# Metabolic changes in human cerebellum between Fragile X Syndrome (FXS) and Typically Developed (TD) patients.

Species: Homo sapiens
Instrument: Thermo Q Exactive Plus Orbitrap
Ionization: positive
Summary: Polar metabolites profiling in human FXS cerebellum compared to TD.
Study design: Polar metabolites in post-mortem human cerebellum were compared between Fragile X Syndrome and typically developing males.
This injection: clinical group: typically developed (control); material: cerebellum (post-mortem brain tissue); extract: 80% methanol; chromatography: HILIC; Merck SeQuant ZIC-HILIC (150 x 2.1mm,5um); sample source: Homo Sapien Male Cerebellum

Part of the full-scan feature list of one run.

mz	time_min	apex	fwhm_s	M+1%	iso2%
148.043	4.30	1.1e5	13	-	-
212.101	4.30	3.8e4	7	-	-
203.102	4.30	2.7e4	12	-	-
255.097	4.30	2.5e4	13	-	-
201.123	4.30	2.5e4	23	-	-
82.066	4.30	2.0e4	15	-	-
260.160	4.32	2.1e5	20	-	-
160.043	4.32	3.5e4	26	-	-
280.097	4.32	2.6e4	20	-	-
182.190	4.32	2.6e4	35	-	-
622.442	4.32	2.4e4	10	-	-
231.134	4.32	2.2e4	13	-	-
231.111	4.32	1.7e4	15	-	-
134.027	4.35	2.3e5	13	-	-
301.139	4.35	2.5e4	13	-	-
88.022	4.37	2.5e5	849	-	-
215.154	4.37	7.6e4	12	-	-
112.051	4.37	4.5e4	18	-	-
134.081	4.37	3.2e4	15	-	-
89.073	4.37	2.7e4	15	-	-
300.202	4.37	2.6e4	47	-	-
198.185	4.37	2.5e4	7	-	-
108.081	4.37	2.4e4	20	-	-
180.138	4.37	2.2e4	13	-	-
227.164	4.37	2.2e4	9	-	-
217.118	4.37	2.1e4	12	-	-
278.211	4.37	2.1e4	15	-	-
212.103	4.40	1.3e5	19	-	-
247.111	4.40	7.4e4	18	-	-
684.201	4.40	3.4e4	25	-	-
150.027	4.40	3.3e4	56	-	-
251.106	4.40	2.4e4	9	-	-
223.107	4.42	4.0e4	13	-	-
180.159	4.42	3.2e4	91	-	-
126.066	4.42	3.1e4	22	-	-
169.170	4.42	3.0e4	32	-	-
297.058	4.42	2.7e4	13	-	-
242.222	4.42	2.5e4	12	-	-
282.142	4.42	2.5e4	18	-	-
200.128	4.42	2.4e4	42	-	-
156.977	4.42	2.2e4	19	-	-
98.985	4.42	2.1e4	15	-	-
230.175	4.42	2.1e4	31	-	-
147.065	4.42	1.7e4	10	-	-
184.097	4.45	1.8e5	20	-	-
221.116	4.45	7.4e4	17	-	-
271.092	4.45	7.2e4	10	-	-
120.066	4.45	3.0e4	28	-	-
160.901	4.45	3.0e4	102	-	-
151.087	4.45	2.8e4	28	-	-
126.991	4.45	2.4e4	41	-	-
223.119	4.45	2.4e4	10	-	-
144.158	4.45	2.3e4	12	-	-
278.248	4.45	2.3e4	16	-	-
100.040	4.45	2.2e4	16	-	-
305.124	4.45	2.0e4	18	-	-
168.102	4.45	1.8e4	19	-	-
119.126	4.45	1.8e4	9	-	-
310.176	4.47	1.1e5	31	-	-
265.176	4.47	9.1e4	18	-	-
251.054	4.47	3.6e4	95	-	-
137.059	4.47	3.3e4	12	-	-
150.091	4.47	2.3e4	13	-	-
220.109	4.49	1.2e5	17	-	-
220.133	4.49	1.1e5	31	-	-
90.055	4.49	8.1e4	20	-	-
130.106	4.49	3.1e4	60	-	-
536.165	4.49	3.0e4	25	-	-
84.045	4.49	2.8e4	25	-	-
294.227	4.49	2.1e4	12	-	-
195.088	4.49	1.9e4	13	-	-
114.111	4.52	2.3e5	9	-	-
258.074	4.52	9.1e4	18	-	-
220.103	4.52	8.5e4	16	-	-
130.050	4.52	3.4e4	17	-	-
137.107	4.52	2.8e4	13	-	-
117.066	4.52	2.7e4	45	-	-
134.081	4.54	4.8e4	13	-	-
116.962	4.54	4.1e4	16	-	-
183.102	4.54	3.1e4	15	-	-
79.042	4.54	3.0e4	159	-	-
211.169	4.54	2.9e4	31	-	-
155.047	4.54	2.7e4	63	-	-
215.102	4.54	2.4e4	10	-	-
103.087	4.57	4.3e4	28	-	-
186.149	4.57	3.3e4	34	-	-
242.175	4.57	2.9e4	36	-	-
333.177	4.59	1.5e5	12	-	-
74.099	4.59	4.5e4	12	-	-
292.103	4.59	3.5e4	41	-	-
206.083	4.59	3.0e4	39	-	-
235.973	4.62	4.9e4	13	-	-
326.146	4.62	4.1e4	12	-	-
232.170	4.62	4.1e4	91	-	-
171.100	4.62	4.1e4	12	-	-
307.948	4.62	3.4e4	12	-	-
97.085	4.62	3.2e4	28	-	-
160.116	4.62	2.5e4	15	-	-
168.123	4.62	2.4e4	9	-	-
228.122	4.64	1.5e5	12	-	-
249.107	4.64	1.0e5	10	-	-
144.066	4.64	1.0e5	17	-	-
259.049	4.64	5.5e4	15	-	-
109.101	4.64	4.5e4	48	-	-
241.180	4.64	3.8e4	86	-	-
150.113	4.64	3.5e4	33	-	-
174.112	4.64	3.4e4	54	-	-
156.994	4.64	3.1e4	14	-	-
121.040	4.64	3.1e4	36	-	-
279.131	4.64	2.8e4	10	-	-
212.164	4.64	2.8e4	17	-	-
489.361	4.64	2.8e4	15	-	-
211.200	4.64	2.7e4	12	-	-
158.030	4.64	2.3e4	9	-	-
304.300	4.64	2.1e4	20	-	-
152.022	4.66	2.3e5	16	-	-
155.093	4.66	5.8e4	10	-	-
124.087	4.66	5.3e4	26	-	-
709.489	4.66	5.2e4	80	-	-
157.984	4.66	3.4e4	64	-	-
229.235	4.66	2.6e4	15	-	-
114.079	4.69	1.6e5	12	-	-
114.053	4.69	1.4e5	9	-	-
114.073	4.69	1.4e5	13	-	-
114.106	4.69	1.2e5	10	-	-
86.072	4.69	6.5e4	13	-	-
141.983	4.69	3.4e4	45	-	-
190.050	4.69	2.5e4	31	-	-
199.011	4.69	2.4e4	28	-	-
335.174	4.69	2.3e4	12	-	-
112.018	4.71	4.8e4	58	-	-
111.044	4.71	3.2e4	231	-	-
206.067	4.71	3.1e4	19	-	-
666.638	4.71	2.8e4	17	-	-
200.092	4.74	4.0e4	16	-	-
205.086	4.74	3.6e4	13	-	-
696.649	4.74	2.8e4	17	-	-
173.156	4.74	2.8e4	10	-	-
198.185	4.74	2.6e4	19	-	-
146.081	4.76	2.5e5	26	-	-
241.154	4.76	2.4e5	20	14	-
166.078	4.76	1.4e5	10	-	-
158.118	4.76	6.5e4	22	-	-
128.071	4.76	4.3e4	29	-	-
753.517	4.76	4.1e4	12	-	-
285.200	4.76	3.5e4	19	-	-
468.390	4.76	3.1e4	16	-	-
294.206	4.76	2.4e4	10	-	-
178.006	4.78	7.3e4	13	-	-
88.079	4.78	4.2e4	12	-	-
122.071	4.78	3.9e4	17	-	-
187.108	4.78	3.7e4	20	-	-
266.013	4.78	3.4e4	60	-	-
136.087	4.78	3.3e4	7	-	-
150.027	4.78	3.0e4	10	-	-
186.196	4.78	2.9e4	143	-	-
128.143	4.78	2.7e4	13	-	-
126.991	4.78	2.6e4	10	-	-
131.049	4.81	1.8e5	13	13	-
144.081	4.81	1.6e5	12	-	-
210.050	4.81	1.3e5	15	-	-
212.105	4.81	7.1e4	9	-	-
387.084	4.81	7.1e4	12	-	-
236.073	4.81	5.7e4	17	-	-
219.043	4.81	4.1e4	12	-	-
126.091	4.81	3.4e4	19	-	-
148.076	4.81	3.3e4	7	-	-
312.192	4.81	2.9e4	7	-	-
344.227	4.81	2.5e4	13	-	-
684.202	4.81	2.5e4	15	-	-
298.114	4.83	2.3e5	15	11	-
149.060	4.83	2.2e5	13	-	-
304.059	4.83	2.0e5	13	11	38
107.049	4.83	1.7e5	12	-	-
190.086	4.83	1.5e5	12	-	-
255.145	4.83	1.4e5	17	-	-
167.084	4.83	1.1e5	12	-	-
219.033	4.83	9.8e4	13	-	-
212.084	4.83	8.4e4	10	-	-
445.165	4.83	7.7e4	9	-	-
263.032	4.83	7.7e4	12	-	-
209.069	4.83	6.8e4	13	-	-
134.081	4.83	4.9e4	19	-	-
192.102	4.83	4.0e4	26	-	-
260.070	4.83	3.9e4	9	-	-
108.045	4.83	3.8e4	9	-	-
265.028	4.83	3.3e4	9	-	-
183.186	4.83	3.0e4	6	-	-
82.066	4.83	2.7e4	10	-	-
115.095	4.83	2.6e4	9	-	-
169.170	4.83	2.6e4	9	-	-
223.119	4.83	2.3e4	9	-	-
86.061	4.86	2.7e5	22	-	-
200.128	4.86	1.1e5	32	-	-
257.153	4.86	1.1e5	26	-	-
91.055	4.86	8.3e4	19	-	-
207.113	4.86	8.0e4	13	-	-
193.095	4.86	7.8e4	13	-	-
226.024	4.86	6.5e4	13	-	-
121.078	4.86	5.6e4	10	-	-
409.066	4.86	5.6e4	7	-	-
126.128	4.86	3.4e4	13	-	-
423.183	4.86	3.3e4	13	-	-
121.065	4.86	3.2e4	15	-	-
175.108	4.88	1.9e5	23	-	-
120.076	4.88	8.5e4	9	-	-
116.962	4.88	3.6e4	17	-	-
340.267	4.88	3.4e4	12	-	-
336.311	4.88	3.2e4	9	-	-
208.133	4.88	2.8e4	15	-	-
113.104	4.88	2.7e4	10	-	-
300.195	4.88	2.5e4	7	-	-
180.032	4.91	6.4e4	12	-	-
134.118	4.91	2.9e4	13	-	-
302.125	4.93	1.5e5	12	-	-
158.081	4.93	1.5e5	22	-	-
98.984	4.93	4.0e4	15	-	-
225.196	4.93	3.4e4	41	-	-
162.907	4.93	3.2e4	19	-	-
126.066	4.95	9.5e4	12	-	-
144.066	4.95	5.4e4	7	-	-
230.175	4.95	2.7e4	15	-	-
276.180	4.98	9.3e4	15	-	-
231.170	4.98	4.4e4	10	-	-
137.035	5.03	1.7e5	13	-	-
208.064	5.03	1.5e5	16	-	-
183.101	5.05	2.3e5	17	-	-
94.040	5.05	1.0e5	12	-	-
124.087	5.05	5.9e4	30	-	-
515.412	5.05	3.9e4	10	-	-
181.010	5.07	2.2e5	16	-	-
251.992	5.07	1.5e5	16	-	-
160.025	5.07	1.2e5	17	-	-
370.115	5.07	7.4e4	13	-	-
200.054	5.10	2.1e5	20	-	-
224.114	5.10	1.8e5	13	-	-
311.040	5.10	1.6e5	17	-	-
236.150	5.10	1.1e5	17	-	-
196.984	5.10	1.0e5	16	-	-
129.139	5.10	9.7e4	22	-	-
709.489	5.10	5.6e4	19	-	-
120.102	5.10	5.4e4	17	-	-
210.135	5.10	4.9e4	9	-	-
241.180	5.10	4.5e4	43	-	-
316.212	5.10	4.4e4	38	-	-
275.018	5.12	1.1e5	16	-	-
156.042	5.12	7.7e4	9	-	-
156.149	5.12	6.6e4	27	-	-
101.060	5.12	6.3e4	16	-	-
296.063	5.12	6.0e4	17	-	-
304.175	5.12	4.1e4	59	-	-
172.112	5.12	3.1e4	12	-	-
137.028	5.15	2.4e5	9	-	-
283.140	5.15	2.2e5	17	-	-
137.058	5.15	1.6e5	13	-	-
152.071	5.15	1.4e5	16	-	-
140.011	5.15	9.1e4	17	-	-
324.217	5.15	7.0e4	30	-	-
430.388	5.15	6.3e4	13	-	-
89.108	5.17	2.6e5	65	-	-
225.146	5.17	1.5e5	20	-	-
223.034	5.17	1.5e5	13	-	-
136.995	5.17	1.5e5	16	-	-
175.999	5.17	8.0e4	17	-	-
137.073	5.17	6.1e4	19	-	-
205.086	5.17	4.9e4	22	-	-
128.107	5.17	4.1e4	95	-	-
127.015	5.19	2.1e5	16	-	-
240.109	5.19	9.6e4	22	-	-
99.092	5.19	5.6e4	52	-	-
245.016	5.19	5.2e4	9	-	-
156.138	5.19	5.2e4	114	-	-
203.102	5.19	4.3e4	12	-	-
307.151	5.19	3.4e4	9	-	-
227.139	5.19	2.5e4	7	-	-
132.095	5.22	1.1e5	10	-	-
178.086	5.22	6.2e4	12	-	-
298.114	5.22	3.8e4	9	-	-
297.242	5.22	3.6e4	26	-	-
132.096	5.24	1.5e5	12	-	-
258.120	5.24	1.4e5	12	-	-
332.147	5.24	1.1e5	9	-	-
158.118	5.24	5.1e4	45	-	-
533.387	5.24	5.0e4	92	-	-
202.107	5.24	4.3e4	29	-	-
155.118	5.24	4.0e4	10	-	-
245.149	5.27	5.6e4	10	-	-
112.095	5.27	4.9e4	47	-	-
209.092	5.27	4.6e4	12	-	-
370.233	5.27	4.3e4	33	-	-
180.102	5.27	3.7e4	17	-	-
186.185	5.27	3.5e4	89	-	-
126.091	5.27	3.4e4	25	-	-
228.269	5.27	3.3e4	25	-	-
168.149	5.27	2.4e4	10	-	-
205.118	5.29	1.6e5	26	-	-
74.099	5.29	1.0e5	10	-	-
156.007	5.29	4.1e4	13	-	-
123.078	5.29	3.5e4	17	-	-
638.607	5.29	3.2e4	16	-	-
423.182	5.29	3.1e4	14	-	-
186.149	5.29	2.7e4	25	-	-
106.053	5.29	2.7e4	19	-	-
173.128	5.32	1.9e5	10	-	-
174.076	5.32	1.1e5	13	-	-
185.048	5.32	1.1e5	13	-	-
321.111	5.32	7.1e4	9	-	-
358.233	5.32	5.4e4	79	-	-
127.123	5.32	4.6e4	13	-	-
114.980	5.32	4.3e4	10	-	-
167.107	5.32	3.7e4	12	-	-
170.129	5.32	3.3e4	9	-	-
229.048	5.32	3.1e4	6	-	-
449.206	5.32	2.0e4	16	-	-
128.082	5.32	1.9e4	20	-	-
319.116	5.34	1.6e5	10	-	-
246.145	5.34	1.5e5	23	-	-
341.098	5.34	1.2e5	10	-	-
176.066	5.34	1.1e5	10	-	-
450.210	5.34	5.5e4	7	-	-
502.410	5.34	4.9e4	10	-	-
208.170	5.34	4.7e4	51	-	-
343.093	5.34	4.3e4	7	-	-
200.165	5.34	3.7e4	9	-	-
246.075	5.34	3.6e4	9	-	-
226.085	5.34	3.0e4	7	-	-
533.442	5.34	2.6e4	7	-	-
188.107	5.34	2.5e4	19	-	-
343.188	5.34	2.3e4	15	-	-
278.248	5.34	2.3e4	15	-	-
86.100	5.36	5.1e4	10	-	-
243.170	5.36	4.6e4	15	-	-
122.086	5.36	4.4e4	20	-	-
259.104	5.36	4.0e4	10	-	-
271.072	5.36	3.8e4	26	-	-
206.102	5.36	3.5e4	16	-	-
136.112	5.36	2.7e4	16	-	-
150.991	5.39	5.5e4	124	-	-
134.081	5.39	4.4e4	12	-	-
88.079	5.39	4.1e4	15	-	-
268.104	5.39	3.4e4	22	-	-
265.104	5.39	3.1e4	23	-	-
300.195	5.39	2.9e4	23	-	-
223.119	5.39	2.8e4	9	-	-
153.102	5.39	2.6e4	13	-	-
610.183	5.39	2.5e4	6	-	-
285.200	5.41	3.7e4	15	-	-
150.113	5.41	3.2e4	17	-	-
140.082	5.41	2.4e4	9	-	-
188.092	5.41	2.3e4	10	-	-
212.105	5.44	7.8e4	7	-	-
124.087	5.44	5.5e4	39	-	-
74.100	5.44	4.6e4	16	-	-
205.086	5.44	4.4e4	25	-	-
79.042	5.44	3.6e4	28	-	-
117.066	5.44	3.1e4	28	-	-
269.040	5.44	2.8e4	13	-	-
153.091	5.44	2.6e4	13	-	-
201.976	5.44	2.3e4	12	-	-
193.122	5.46	2.8e4	25	-	-
307.948	5.46	2.2e4	9	-	-
204.112	5.49	8.8e4	13	-	-
128.954	5.49	4.7e4	15	-	-
134.081	5.49	4.5e4	7	-	-
97.040	5.49	2.9e4	55	-	-
182.009	5.49	2.4e4	15	-	-
156.102	5.49	2.4e4	19	-	-
162.076	5.51	2.1e5	15	-	-
76.076	5.51	9.5e4	23	-	-
436.342	5.51	6.5e4	98	-	-
144.927	5.51	4.7e4	12	-	-
176.092	5.51	3.6e4	23	-	-
145.050	5.51	3.5e4	9	-	-
210.087	5.51	2.3e4	15	-	-
85.029	5.53	8.2e4	17	-	-
110.072	5.53	7.7e4	20	-	-
155.997	5.53	4.3e4	95	-	-
531.407	5.53	4.2e4	26	-	-
183.149	5.53	4.1e4	17	-	-
129.066	5.53	3.6e4	23	-	-
228.086	5.53	2.5e4	12	-	-
211.169	5.53	2.4e4	12	-	-
82.066	5.53	2.0e4	12	-	-
201.087	5.56	1.3e5	12	-	-
227.114	5.56	8.7e4	19	-	-
212.087	5.56	8.5e4	16	-	-
302.218	5.56	7.0e4	16	-	-
112.051	5.56	7.0e4	15	-	-
267.174	5.56	5.3e4	95	-	-
399.250	5.56	5.1e4	93	-	-
140.126	5.56	4.4e4	92	-	-
122.072	5.56	3.7e4	25	-	-
185.165	5.56	3.4e4	57	-	-
200.049	5.56	2.7e4	10	-	-
164.107	5.56	2.2e4	10	-	-
257.053	5.58	1.9e5	13	-	-
202.071	5.58	1.5e5	15	-	-
84.045	5.58	1.4e5	17	-	-
340.267	5.58	5.9e4	16	-	-
147.076	5.58	5.2e4	12	-	-
